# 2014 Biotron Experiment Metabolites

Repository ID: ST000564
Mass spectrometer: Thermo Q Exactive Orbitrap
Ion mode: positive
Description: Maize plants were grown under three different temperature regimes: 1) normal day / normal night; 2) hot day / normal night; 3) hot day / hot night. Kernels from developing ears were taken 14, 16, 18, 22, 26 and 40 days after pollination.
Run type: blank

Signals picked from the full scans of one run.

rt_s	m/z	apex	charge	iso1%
630	90.009	3.9e4	-	-
630	505.335	3.8e4	-	-
631	94.547	1.2e5	-	-
631	193.159	8.4e4	-	-
631	204.102	4.4e4	-	-
631	251.162	2.2e5	-	-
632	83.069	1.2e5	-	-
632	102.046	9.1e4	-	-
632	130.534	2.1e5	-	-
632	131.553	2.0e5	-	-
632	114.559	1.3e5	-	-
632	94.547	1.1e5	-	-
632	90.507	8.9e4	-	-
632	211.170	8.9e4	-	-
632	122.562	3.9e4	-	-
632	123.054	5.0e4	-	-
633	138.066	6.8e4	-	-
633	169.076	3.8e4	-	-
634	104.532	6.6e4	-	-
634	90.009	4.2e4	-	-
634	112.520	3.9e4	-	-
634	83.081	1.2e5	-	-
634	94.547	1.2e5	-	-
634	112.040	4.7e4	-	-
635	112.520	3.6e4	-	-
635	111.067	9.7e4	-	-
636	94.546	1.2e5	-	-
636	405.285	4.0e4	-	-
636	99.014	5.5e4	-	-
636	89.507	4.8e5	-	-
636	229.144	5.7e4	-	-
637	82.023	1.3e5	-	-
637	144.139	4.5e4	-	-
637	126.542	4.0e4	-	-
637	263.125	4.0e4	-	-
638	90.009	3.8e4	-	-
638	353.230	8.7e4	-	-
638	195.138	4.3e4	-	-
639	348.274	1.2e5	1	22
639	205.615	1.2e5	2	25
639	94.547	1.1e5	-	-
639	295.227	7.9e4	-	-
639	350.230	7.8e4	-	-
639	226.128	7.3e4	-	-
639	99.014	5.2e4	-	-
639	127.062	4.8e4	-	-
640	83.081	1.3e5	-	-
640	112.520	3.9e4	-	-
641	136.022	1.7e5	-	-
641	155.107	1.1e5	-	-
641	321.204	5.0e4	-	-
642	226.180	3.8e5	1	15
642	182.599	8.4e4	-	-
642	94.546	1.2e5	-	-
642	121.065	1.1e5	-	-
643	110.522	4.5e5	-	-
643	266.173	2.6e5	1	14
643	427.267	1.8e5	1	33
643	90.009	4.2e4	-	-
643	122.533	3.7e4	-	-
643	89.080	5.5e4	-	-
644	126.078	9.6e4	-	-
644	235.131	3.7e4	-	-
644	102.045	9.6e4	-	-
644	112.520	3.9e4	-	-
644	137.060	3.8e4	-	-
645	89.507	4.4e5	-	-
645	161.082	4.1e4	-	-
645	227.164	9.8e4	-	-
646	110.522	4.2e5	-	-
646	72.082	3.1e5	-	-
646	230.212	3.8e4	-	-
646	123.056	6.8e4	-	-
646	270.207	3.6e4	-	-
647	83.518	6.1e4	-	-
647	112.520	4.0e4	-	-
647	120.045	1.1e5	-	-
648	261.961	4.9e4	-	-
648	82.023	1.2e5	-	-
648	213.146	4.4e4	-	-
648	191.164	4.1e4	-	-
649	89.507	4.2e5	-	-
649	183.133	3.9e4	-	-
649	94.546	1.1e5	-	-
649	83.069	1.5e5	-	-
649	215.184	5.3e4	-	-
649	122.562	4.6e4	-	-
650	288.922	1.4e5	-	-
650	220.935	1.9e5	-	-
650	227.125	5.1e4	-	-
650	99.014	4.2e4	-	-
651	236.162	3.8e5	-	-
651	235.000	9.2e4	-	-
651	132.036	5.8e4	-	-
651	122.512	4.3e4	-	-
651	214.180	3.8e5	-	-
651	123.081	5.9e4	-	-
651	83.044	1.1e5	-	-
651	141.066	4.1e4	-	-
651	181.123	3.8e4	-	-
652	237.165	6.0e4	-	-
652	82.023	1.3e5	-	-
652	122.584	5.0e4	-	-
652	133.530	3.7e4	-	-
652	184.123	5.2e4	-	-
653	139.076	4.9e4	-	-
653	563.377	4.0e4	-	-
653	83.081	1.4e5	-	-
654	83.042	1.5e5	-	-
654	122.532	4.3e4	-	-
654	558.422	5.9e4	-	-
655	139.112	6.7e4	-	-
655	111.056	1.4e5	-	-
655	112.520	5.0e4	-	-
655	118.048	9.2e4	-	-
655	265.216	6.6e4	-	-
655	327.141	5.1e4	-	-
656	99.014	4.5e4	-	-
656	151.112	6.6e4	-	-
656	309.167	3.9e4	-	-
656	233.163	1.2e5	-	-
657	110.522	4.5e5	-	-
657	211.181	5.5e4	-	-
657	111.067	1.2e5	-	-
657	90.009	3.9e4	-	-
658	94.546	1.2e5	-	-
658	126.543	3.7e4	-	-
658	102.013	3.6e4	-	-
658	89.507	3.8e5	-	-
659	307.224	4.4e4	-	-
659	140.107	3.7e4	-	-
659	127.062	4.8e4	-	-
661	81.518	1.6e5	-	-
661	187.127	1.4e5	-	-
661	160.070	4.5e4	-	-
661	112.520	4.3e4	-	-
661	123.117	4.2e4	-	-
661	120.081	4.2e4	-	-
661	180.584	4.2e4	-	-
661	99.014	4.0e4	-	-
662	82.023	1.1e5	-	-
662	111.537	8.9e4	-	-
662	89.507	3.9e5	-	-
663	111.056	1.5e5	-	-
663	112.062	6.7e4	-	-
663	193.159	3.7e4	-	-
663	123.046	2.1e5	-	-
663	143.061	1.1e5	-	-
663	102.023	7.9e4	-	-
663	122.583	5.2e4	-	-
663	122.533	4.2e4	-	-
663	125.096	1.1e5	-	-
663	83.049	4.1e4	-	-
664	94.547	1.1e5	-	-
664	89.507	4.1e5	-	-
664	102.046	1.1e5	-	-
664	122.562	4.7e4	-	-
664	195.138	4.0e4	-	-
665	331.248	2.5e5	1	21
665	163.112	2.2e5	1	12
665	142.098	1.5e5	-	-
665	295.227	1.1e5	-	-
665	90.507	8.3e4	-	-
665	111.538	6.0e4	-	-
665	91.505	4.4e4	-	-
666	90.009	3.8e4	-	-
666	83.081	1.4e5	-	-
666	352.246	3.9e4	-	-
667	110.522	4.6e5	-	-
667	247.206	5.6e4	-	-
667	305.209	3.0e5	1	21
667	248.162	1.9e5	1	18
667	347.219	4.3e4	-	-
667	195.123	3.8e4	-	-
668	226.180	1.2e5	-	-
668	83.073	4.0e4	-	-
668	99.014	4.5e4	-	-
668	112.520	4.2e4	-	-
669	89.507	3.8e5	-	-
669	126.006	3.7e4	-	-
670	149.071	3.9e4	-	-
670	261.110	4.0e5	1	17
670	239.128	8.5e4	-	-
670	99.014	4.4e4	-	-
671	102.023	8.4e4	-	-
671	122.533	3.9e4	-	-
671	112.520	4.7e4	-	-
671	163.076	3.6e4	-	-
671	313.237	7.3e4	-	-
672	327.141	1.1e5	-	-
672	94.546	1.1e5	-	-
672	348.274	5.5e4	-	-
672	353.230	2.2e5	1	18
672	226.128	1.6e5	2	20
672	211.133	5.9e4	-	-
672	205.615	4.2e4	-	-
672	427.267	2.2e5	1	23
672	405.284	7.3e4	-	-
672	112.520	4.0e4	-	-
673	243.159	7.0e4	-	-
673	385.183	5.0e4	-	-
673	89.507	3.7e5	-	-
673	258.207	4.2e4	-	-
673	265.141	4.0e4	-	-
673	83.070	1.8e5	-	-
673	122.562	4.7e4	-	-
673	158.091	4.3e4	-	-
673	99.014	3.8e4	-	-
674	138.066	1.2e5	-	-
674	199.170	6.5e4	-	-
674	104.532	5.2e4	-	-
674	177.164	3.9e5	1	13
674	213.185	1.3e5	-	-
674	192.138	1.3e5	1	14
674	334.235	1.8e5	-	-
674	314.269	5.0e4	-	-
675	167.096	8.9e4	-	-
675	235.167	7.1e4	-	-
675	94.547	1.1e5	-	-
675	115.016	4.0e4	-	-
675	294.243	8.4e4	-	-
675	182.094	6.2e4	-	-
675	335.239	3.6e4	-	-
676	103.038	8.8e4	-	-
676	175.090	3.6e4	-	-
676	89.507	3.7e5	-	-
676	285.206	7.8e4	-	-
676	132.036	5.9e4	-	-
676	329.232	4.3e4	-	-
676	225.120	3.8e4	-	-
677	311.222	6.8e4	-	-
677	157.123	6.4e4	-	-
677	112.520	4.0e4	-	-
677	351.215	3.9e4	-	-
678	126.078	1.0e5	-	-
678	103.038	8.5e4	-	-
678	193.159	4.0e4	-	-
679	413.078	6.2e4	-	-
680	211.170	4.8e4	-	-
680	94.546	1.1e5	-	-
682	85.068	3.7e4	-	-
682	90.092	3.6e4	-	-
682	103.533	4.3e4	-	-
682	122.563	3.9e4	-	-
682	104.031	4.2e5	-	-
682	99.014	4.5e4	-	-
683	89.507	3.4e5	-	-
683	112.520	3.6e4	-	-
683	110.522	4.2e5	-	-
685	103.533	4.9e4	-	-
685	99.014	4.1e4	-	-
685	89.507	3.8e5	-	-
685	83.053	1.2e5	-	-
685	195.175	2.5e5	1	17
685	215.164	8.1e4	-	-
685	321.204	8.0e4	-	-
686	197.154	4.7e4	-	-
686	83.081	1.8e5	-	-
686	273.254	4.0e4	-	-
687	201.113	5.3e4	-	-
687	82.023	9.2e4	-	-
687	352.246	7.0e4	-	-
687	266.152	6.7e4	-	-
688	170.118	5.3e4	-	-
688	83.070	1.4e5	-	-
688	89.507	3.4e5	-	-
688	350.231	4.7e4	-	-
689	83.041	1.5e5	-	-
689	308.220	4.4e4	-	-
689	102.008	8.4e4	-	-
689	90.507	6.7e4	-	-
689	167.143	4.4e4	-	-
690	229.200	1.7e5	-	-
690	158.154	3.3e5	1	10
691	94.546	9.9e4	-	-
692	186.186	4.4e5	1	13
692	247.178	1.7e5	1	17
692	82.023	1.1e5	-	-
692	268.189	5.7e4	-	-
692	112.520	4.2e4	-	-
692	349.235	4.1e4	-	-
692	125.046	4.1e4	-	-
693	225.196	1.9e5	1	18
693	223.097	6.3e4	-	-
693	99.014	4.6e4	-	-
693	149.024	3.8e4	-	-
693	286.249	3.7e4	-	-
693	110.522	4.2e5	-	-
693	309.204	3.9e4	-	-
693	102.046	6.5e4	-	-
693	94.547	5.7e4	-	-
693	347.220	4.0e4	-	-
694	269.212	1.1e5	1	21
694	178.099	4.0e4	-	-
694	126.543	3.8e4	-	-
694	89.507	3.5e5	-	-
694	317.196	4.2e4	-	-
694	99.014	3.8e4	-	-
695	132.036	5.9e4	-	-
695	183.134	3.6e4	-	-
695	111.538	4.8e4	-	-
696	336.251	7.9e4	-	-
696	73.533	6.2e4	-	-
696	101.061	5.2e4	-	-
696	342.102	5.0e4	-	-
697	376.203	4.2e4	-	-
697	89.507	3.6e5	-	-
697	90.508	6.7e4	-	-
697	133.531	3.7e4	-	-
697	301.076	1.2e5	1	24
698	337.147	5.8e4	-	-
698	183.092	4.9e4	-	-
698	259.086	3.9e4	-	-
698	112.520	3.7e4	-	-
698	195.175	1.2e5	-	-
698	177.164	8.6e4	-	-
699	89.507	3.0e5	-	-
699	83.053	1.4e5	-	-
699	245.175	5.9e4	-	-
699	126.078	9.8e4	-	-
699	213.149	5.9e4	-	-
699	90.507	5.7e4	-	-
699	88.510	3.6e4	-	-
700	82.023	1.0e5	-	-
700	195.138	6.5e4	-	-
700	132.036	6.4e4	-	-
700	203.605	4.8e4	-	-
700	187.592	3.9e4	-	-
700	343.297	1.5e5	1	22
700	365.278	8.3e4	-	-
700	102.007	7.6e4	-	-
700	112.520	5.1e4	-	-
700	151.076	4.0e4	-	-
701	111.045	4.0e4	-	-
701	80.949	4.5e4	-	-
701	89.507	3.4e5	-	-
702	338.266	2.3e5	1	22
702	316.285	1.3e5	1	19
702	102.062	7.3e4	-	-
702	102.046	6.8e4	-	-
702	297.243	4.0e4	-	-
702	94.546	9.7e4	-	-
702	311.252	4.5e4	-	-
703	169.159	4.5e4	-	-
703	185.154	3.6e4	-	-
703	90.507	7.1e4	-	-
704	262.178	2.7e5	1	20
704	240.196	2.0e5	1	16
704	272.222	5.4e4	-	-
704	127.112	3.4e5	-	-
704	109.102	1.7e5	-	-
705	185.118	3.6e4	-	-
705	82.023	9.9e4	-	-
706	151.098	3.8e4	-	-
706	83.053	1.4e5	-	-
706	295.227	8.7e4	-	-
706	137.133	4.8e4	-	-
706	308.220	4.3e4	-	-
707	255.159	4.9e4	-	-
707	169.123	3.6e4	-	-
707	226.128	6.8e4	-	-
707	348.275	5.1e4	-	-
707	353.231	2.3e5	1	24
707	111.056	1.8e5	-	-
707	313.238	9.9e4	1	18
708	205.615	8.1e4	-	-
708	99.045	3.6e4	-	-
708	111.538	5.2e4	-	-
708	225.149	4.9e4	-	-
709	269.212	9.3e4	-	-
709	82.023	7.4e4	-	-
710	307.188	8.4e4	-	-
710	83.070	1.5e5	-	-
710	83.053	1.5e5	-	-
710	102.023	6.3e4	-	-
710	102.046	5.9e4	-	-
710	112.520	3.7e4	-	-
711	126.078	1.0e5	-	-
711	267.196	4.3e4	-	-
711	111.067	1.8e5	-	-
711	321.204	8.9e4	-	-
712	89.507	3.2e5	-	-
712	83.081	1.6e5	-	-
712	101.098	4.0e4	-	-
712	82.023	9.1e4	-	-
713	305.209	1.3e5	-	-
713	94.546	9.4e4	-	-
715	213.149	5.4e4	-	-
716	104.031	3.2e5	-	-
716	309.131	1.3e5	-	-
717	304.176	5.5e4	-	-
717	217.105	3.9e4	-	-
718	111.537	4.8e4	-	-
719	83.045	6.7e4	-	-
720	350.231	1.7e5	1	24
720	269.212	1.1e5	-	-
721	309.205	4.0e4	-	-
721	301.285	3.8e4	-	-
721	214.090	5.2e4	-	-
721	188.062	5.1e4	-	-
